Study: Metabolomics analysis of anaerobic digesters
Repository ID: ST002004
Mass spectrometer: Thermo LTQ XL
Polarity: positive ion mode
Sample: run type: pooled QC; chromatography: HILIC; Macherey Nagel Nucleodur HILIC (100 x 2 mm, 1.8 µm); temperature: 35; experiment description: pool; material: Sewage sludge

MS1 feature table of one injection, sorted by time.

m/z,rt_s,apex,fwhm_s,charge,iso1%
308.088,783,9.4e3,10,-,-
286.107,784,3.5e4,35,-,-
64.015,784,3.5e4,4,-,-
80.948,784,2.4e4,8,-,-
508.332,784,1.3e4,36,-,-
324.064,785,1.6e4,10,-,-
120.968,785,1.0e4,12,-,-
123.091,785,3.1e5,12,-,-
101.071,786,4.6e4,30,-,-
305.157,786,1.2e4,23,-,-
286.083,786,8.4e3,4,-,-
136.940,787,3.8e5,18,-,-
286.121,787,3.2e4,56,-,-
158.985,787,1.1e4,22,-,-
286.099,788,1.3e4,16,-,-
286.126,788,1.2e4,4,-,-
464.306,788,9.3e3,12,-,-
420.280,788,8.8e3,17,-,-
168.123,788,8.3e3,12,-,-
346.163,789,1.2e4,19,-,-
164.100,789,9.7e3,6,-,-
165.109,790,1.4e5,22,-,-
524.307,790,9.4e3,8,-,-
595.381,791,9.6e3,17,-,-
345.170,792,1.6e4,23,-,-
98.919,792,1.4e4,26,-,-
370.295,793,1.3e4,8,-,-
178.125,793,5.2e4,62,-,-
80.993,793,1.9e4,16,-,-
326.067,794,5.3e4,22,-,-
164.106,794,4.3e4,4,-,-
96.921,794,3.6e4,30,-,-
112.895,794,3.1e4,22,-,-
402.046,794,1.1e4,21,-,-
168.123,795,1.1e4,27,-,-
325.073,796,5.6e4,12,-,-
268.097,796,4.1e4,5,-,-
204.141,796,2.5e4,47,-,-
324.064,796,1.4e4,4,-,-
158.912,796,1.1e4,10,-,-
306.263,796,1.0e4,9,-,-
98.919,796,9.5e3,14,-,-
288.119,797,1.8e4,7,-,-
117.113,797,1.5e4,28,-,-
414.321,797,1.1e4,37,-,-
217.104,797,8.7e3,8,-,-
398.002,797,8.5e3,17,-,-
286.129,798,1.2e4,19,-,-
243.287,801,1.1e4,17,-,-
384.025,801,9.3e3,12,-,-
286.123,802,1.9e4,16,-,-
193.143,802,1.4e4,11,-,-
146.018,802,1.1e4,12,-,-
309.099,804,4.9e4,10,-,-
325.073,804,4.7e4,20,-,-
98.975,804,1.6e4,4,-,-
179.035,804,1.3e4,64,-,-
182.031,804,1.3e4,11,-,-
164.140,804,1.1e4,11,-,-
480.280,804,1.0e4,6,-,-
183.047,805,9.5e3,17,-,-
153.090,805,8.2e3,9,-,-
101.071,806,4.3e4,11,-,-
237.978,806,1.2e4,13,-,-
402.047,807,1.3e4,12,-,-
311.095,807,1.3e4,8,-,-
165.109,808,1.7e5,12,-,-
507.328,808,3.5e4,95,-,-
305.157,808,1.4e4,17,-,-
162.008,809,9.4e3,17,-,-
198.950,809,8.7e3,6,-,-
98.918,810,1.3e4,13,-,-
112.895,811,3.1e4,19,-,-
77.071,811,2.1e4,27,-,-
274.274,811,1.3e4,14,-,-
155.154,811,1.1e4,14,-,-
200.018,811,8.6e3,9,-,-
123.091,812,4.2e5,7,-,-
136.940,812,4.1e5,13,-,-
140.001,812,1.5e5,36,-,-
74.096,812,1.4e5,51,-,-
81.988,812,6.3e4,52,-,-
176.139,812,3.4e4,58,-,-
326.068,812,3.4e4,10,-,-
268.098,812,2.3e4,15,-,-
311.096,813,1.6e4,19,-,-
289.112,813,1.4e4,13,-,-
261.131,813,8.2e3,19,-,-
286.083,814,1.2e4,13,-,-
455.348,814,1.1e4,20,-,-
370.295,814,1.1e4,17,-,-
306.264,814,9.6e3,6,-,-
309.099,815,3.3e4,10,-,-
124.094,815,2.0e4,10,-,-
146.093,815,2.0e4,9,-,-
153.090,815,1.1e4,6,-,-
146.099,815,1.0e4,17,-,-
192.141,816,1.0e5,87,-,-
118.086,816,4.1e4,36,-,-
59.061,816,2.2e4,4,-,-
122.964,816,2.2e4,16,-,-
284.084,816,1.8e4,55,-,-
164.106,817,5.7e4,12,-,-
117.113,817,1.8e4,22,-,-
166.113,817,1.3e4,15,-,-
181.028,818,1.4e5,37,-,-
59.061,818,3.1e4,12,-,-
267.172,818,8.5e3,10,-,-
123.091,819,3.9e5,8,-,-
64.015,819,2.5e4,12,-,-
158.996,820,3.5e5,4,-,-
114.091,820,1.6e4,36,-,-
278.955,821,7.8e4,51,-,-
436.944,821,2.2e4,34,-,-
82.026,821,1.5e4,5,-,-
180.978,822,3.8e5,43,-,-
420.970,822,1.5e4,34,-,-
131.117,823,7.9e4,16,-,-
200.018,823,4.8e4,25,-,-
200.014,823,2.0e4,18,-,-
277.477,823,1.3e4,12,-,-
165.115,823,1.2e4,18,-,-
98.975,824,3.3e4,5,-,-
80.993,824,1.8e4,19,-,-
200.105,824,1.0e4,12,-,-
181.033,824,8.2e3,4,-,-
165.109,825,2.3e5,8,-,-
496.956,825,1.4e4,15,-,-
139.990,825,1.3e4,4,-,-
256.952,825,1.3e4,12,-,-
356.472,825,1.3e4,14,-,-
60.057,825,1.2e4,23,-,-
185.021,825,1.0e4,23,-,-
158.000,825,1.0e4,13,-,-
256.944,825,9.0e3,4,-,-
384.082,825,4.7e4,17,-,-
158.985,825,1.6e4,7,-,-
158.012,826,2.7e5,25,1,5
183.047,826,2.7e4,10,-,-
165.050,826,1.4e4,11,-,-
243.287,826,1.4e4,21,-,-
120.966,827,2.6e5,12,-,-
158.988,827,1.7e4,8,-,-
307.488,827,1.2e4,15,-,-
338.967,828,1.1e5,58,-,-
222.005,828,9.2e4,45,-,-
567.328,828,3.2e4,12,-,-
64.015,828,2.1e4,5,-,-
257.967,828,1.4e4,13,-,-
200.011,828,1.2e4,9,-,-
376.932,828,1.2e4,7,-,-
179.035,828,1.2e4,23,-,-
320.978,828,1.0e4,14,-,-
177.007,828,9.9e3,11,-,-
324.061,828,8.6e3,20,-,-
240.999,829,1.2e5,93,-,-
101.071,829,4.8e4,29,-,-
104.107,829,3.4e4,12,-,-
463.302,829,3.2e4,84,-,-
183.047,829,2.3e4,17,-,-
546.399,829,1.8e4,27,-,-
309.098,829,1.4e4,18,-,-
117.114,829,1.4e4,7,-,-
414.321,829,1.2e4,10,-,-
181.981,829,1.1e4,26,-,-
320.094,829,8.2e3,8,-,-
268.097,830,2.5e4,6,-,-
200.042,830,2.0e4,19,-,-
355.945,830,8.8e3,12,-,-
59.073,830,8.4e3,15,-,-
240.015,831,2.7e4,32,-,-
164.123,831,8.5e3,4,-,-
274.187,832,9.6e3,12,-,-
164.140,832,9.6e3,6,-,-
98.975,833,3.4e4,19,-,-
96.921,833,1.7e4,23,-,-
164.121,833,1.5e4,27,-,-
114.893,833,8.6e3,11,-,-
98.975,833,3.1e4,11,-,-
325.073,833,2.7e4,19,-,-
158.983,833,1.2e4,37,-,-
261.047,833,1.2e4,13,-,-
241.528,834,2.2e4,10,-,-
158.984,834,1.9e4,27,-,-
242.087,834,1.5e4,16,-,-
260.197,834,1.5e4,20,-,-
274.274,834,1.0e4,21,-,-
83.060,834,9.3e3,7,-,-
305.087,834,8.8e3,11,-,-
123.091,835,4.0e5,13,1,3
286.107,835,1.5e4,20,-,-
286.104,835,1.1e4,7,-,-
81.520,836,1.5e4,11,-,-
197.960,836,1.2e4,33,-,-
223.009,836,9.5e3,6,-,-
339.971,837,1.2e4,24,-,-
256.943,837,1.1e4,8,-,-
222.026,837,9.5e3,13,-,-
309.099,838,1.7e4,12,-,-
200.032,838,1.6e4,20,-,-
572.941,838,1.1e4,16,-,-
192.544,838,1.0e4,12,-,-
655.381,838,9.3e3,6,-,-
124.086,838,8.9e3,14,-,-
449.216,838,8.2e3,13,-,-
81.988,839,5.3e4,37,-,-
146.093,839,2.3e4,23,-,-
150.094,839,1.6e4,42,-,-
256.948,839,1.4e4,15,-,-
165.109,841,2.5e5,21,-,-
326.068,841,2.3e4,20,-,-
90.525,841,1.3e4,38,-,-
122.964,841,1.2e4,32,-,-
200.063,841,9.3e3,12,-,-
120.966,842,1.7e5,23,-,-
118.086,842,2.4e4,11,-,-
200.014,842,1.7e4,18,-,-
218.037,842,1.1e4,5,-,-
146.980,842,1.0e4,4,-,-
193.143,842,8.4e3,12,-,-
287.117,843,1.1e5,33,1,12
199.982,843,8.8e3,16,-,-
105.042,844,2.3e4,10,-,-
508.332,844,9.0e3,9,-,-
358.368,844,8.8e3,7,-,-
217.105,844,8.3e3,5,-,-
201.020,845,1.2e4,21,-,-
139.990,845,1.2e4,31,-,-
262.042,845,1.1e4,16,-,-
420.279,845,9.2e3,10,-,-
164.102,846,2.6e4,10,-,-
77.071,846,2.2e4,35,-,-
325.073,846,2.2e4,6,-,-
104.107,846,2.0e4,37,-,-
551.354,846,1.5e4,22,-,-
165.050,846,1.4e4,12,-,-
256.951,846,1.3e4,11,-,-
370.295,846,1.3e4,34,-,-
158.001,846,1.1e4,11,-,-
202.969,846,1.0e4,12,-,-
123.091,847,4.1e5,8,-,-
164.140,847,1.5e4,11,-,-
223.009,847,8.5e3,9,-,-
164.117,848,2.9e4,12,-,-
139.992,848,1.0e4,10,-,-
165.109,849,2.2e5,4,-,-
143.994,849,1.1e4,9,-,-
163.132,849,1.1e4,4,-,-
391.224,849,9.5e3,8,-,-
207.158,849,9.4e3,7,-,-
192.052,849,8.4e3,7,-,-
310.092,849,1.2e4,11,-,-
355.945,849,9.4e3,5,-,-
325.072,850,2.0e4,12,-,-
164.119,850,1.7e4,9,-,-
146.093,851,1.9e4,28,-,-
164.080,851,1.6e4,25,-,-
286.105,851,1.4e4,7,-,-
259.060,851,9.2e3,9,-,-
282.013,851,8.3e3,15,-,-
112.895,852,1.9e4,20,-,-
164.106,853,6.5e4,18,-,-
98.975,853,2.7e4,7,-,-
256.945,853,1.3e4,12,-,-
200.018,854,3.3e4,14,-,-
158.984,854,1.9e4,21,-,-
309.096,854,1.2e4,10,-,-
146.095,854,1.1e4,10,-,-
339.971,854,1.0e4,8,-,-
222.026,854,9.4e3,12,-,-
165.116,855,1.2e4,20,-,-
243.287,856,1.2e4,59,-,-
153.090,856,9.0e3,11,-,-
165.109,857,2.2e5,8,-,-
204.141,857,1.8e4,24,-,-
261.047,857,1.6e4,20,-,-
289.113,857,1.0e4,10,-,-
96.922,857,1.8e4,5,-,-
391.284,857,1.1e4,53,-,-
181.982,857,1.0e4,4,-,-
180.987,857,9.5e3,10,-,-
218.996,858,2.3e4,13,-,-
268.099,858,1.2e4,10,-,-
320.978,858,1.1e4,14,-,-
551.355,859,1.0e4,11,-,-
200.029,860,2.1e4,17,-,-
164.118,860,1.1e4,4,-,-
163.132,860,9.2e3,12,-,-
98.975,861,2.7e4,11,-,-
194.617,862,9.9e3,58,-,-
164.095,862,9.5e3,11,-,-
158.986,863,2.1e4,12,-,-
256.953,863,1.3e4,13,-,-
277.478,863,1.3e4,12,-,-
185.046,864,2.8e4,17,-,-
267.172,864,8.4e3,12,-,-
322.990,865,1.6e4,17,-,-
274.274,865,1.1e4,7,-,-
185.059,865,1.7e4,22,-,-
165.000,865,1.1e4,13,-,-
398.989,865,9.4e3,12,-,-
104.992,866,4.5e4,19,-,-
200.018,866,3.3e4,5,-,-
204.141,866,1.7e4,7,-,-
590.425,866,1.4e4,12,-,-
256.946,866,1.2e4,20,-,-
184.045,867,3.4e5,19,-,-
282.013,867,7.3e4,22,-,-
186.043,867,3.3e4,11,-,-
124.024,867,2.2e4,15,-,-
98.975,867,2.2e4,4,-,-
166.114,867,2.2e4,28,-,-
203.040,867,1.7e4,15,-,-
146.099,867,1.3e4,55,-,-
183.061,868,1.4e5,18,1,10
192.053,868,1.5e4,12,-,-
166.051,868,1.5e4,11,-,-
398.976,868,1.4e4,26,-,-
81.520,868,1.3e4,12,-,-
455.348,868,1.2e4,12,-,-
277.105,868,1.1e4,10,-,-
158.012,869,3.1e5,26,-,-
284.011,869,1.5e4,13,-,-
165.109,870,2.9e5,15,-,-
142.034,870,2.6e4,16,-,-
143.994,870,1.2e4,18,-,-
283.014,870,1.0e4,16,-,-
98.000,870,9.4e3,22,-,-
165.050,871,1.0e5,21,-,-
301.008,871,5.2e4,20,-,-
201.072,871,3.4e4,19,-,-
199.001,871,1.6e4,35,-,-
240.986,871,1.5e4,10,-,-
151.096,871,1.4e4,51,-,-
309.099,871,1.1e4,14,-,-
199.180,871,8.3e3,8,-,-
287.117,872,7.8e4,20,-,-
80.993,872,1.6e4,12,-,-
112.896,872,1.5e4,12,-,-
225.072,872,1.3e4,18,-,-
180.974,872,1.3e4,11,-,-
157.998,872,1.3e4,22,-,-
155.154,872,9.9e3,8,-,-
303.006,872,9.7e3,6,-,-
286.106,872,8.8e3,9,-,-
98.975,872,3.9e4,5,-,-
104.107,872,2.3e4,22,-,-
158.985,872,2.2e4,21,-,-
77.071,872,1.9e4,27,-,-
325.073,873,1.8e4,17,-,-
524.305,873,1.2e4,12,-,-
167.110,873,9.5e3,14,-,-
102.034,874,1.3e4,18,-,-
164.106,875,6.9e4,8,-,-
117.113,875,2.1e4,32,-,-
300.024,875,1.9e4,21,-,-
167.048,875,1.8e4,16,-,-
342.035,875,1.1e4,17,-,-
218.943,875,9.9e3,8,-,-
219.012,875,8.9e3,7,-,-
158.012,876,3.0e5,9,-,-
202.056,876,5.2e4,20,-,-
175.118,876,2.8e4,20,-,-
256.949,876,2.3e4,18,-,-
79.990,876,1.8e4,18,-,-
208.557,876,1.1e4,9,-,-
197.960,876,8.3e3,11,-,-
185.048,877,1.4e4,16,-,-
158.001,878,1.1e4,20,-,-
420.280,878,1.0e4,8,-,-
256.939,879,1.4e4,30,-,-
83.060,879,1.4e4,10,-,-
98.000,879,1.2e4,23,-,-
274.274,879,9.9e3,16,-,-
158.002,879,9.8e3,5,-,-
192.052,879,9.4e3,8,-,-
98.975,880,4.0e4,7,-,-
59.061,880,2.6e4,7,-,-
185.021,880,1.4e4,62,-,-
200.105,880,1.2e4,88,-,-
212.086,880,1.2e4,19,-,-
105.042,880,2.2e4,54,-,-
114.091,880,1.9e4,32,-,-
391.224,880,9.6e3,13,-,-
98.975,881,3.7e4,7,-,-
241.529,881,2.9e4,11,-,-
261.048,881,1.5e4,12,-,-
240.987,881,1.2e4,14,-,-
164.140,882,1.7e4,27,-,-
365.971,882,1.2e4,7,-,-
356.940,882,1.1e4,10,-,-
370.296,882,9.7e3,5,-,-
200.026,883,6.7e4,19,-,-
59.059,883,3.8e4,8,-,-
356.472,883,2.7e4,11,-,-
307.488,883,2.4e4,7,-,-
164.171,883,1.6e4,75,-,-
200.012,883,1.5e4,9,-,-
124.024,883,1.1e4,8,-,-
200.063,883,1.1e4,19,-,-
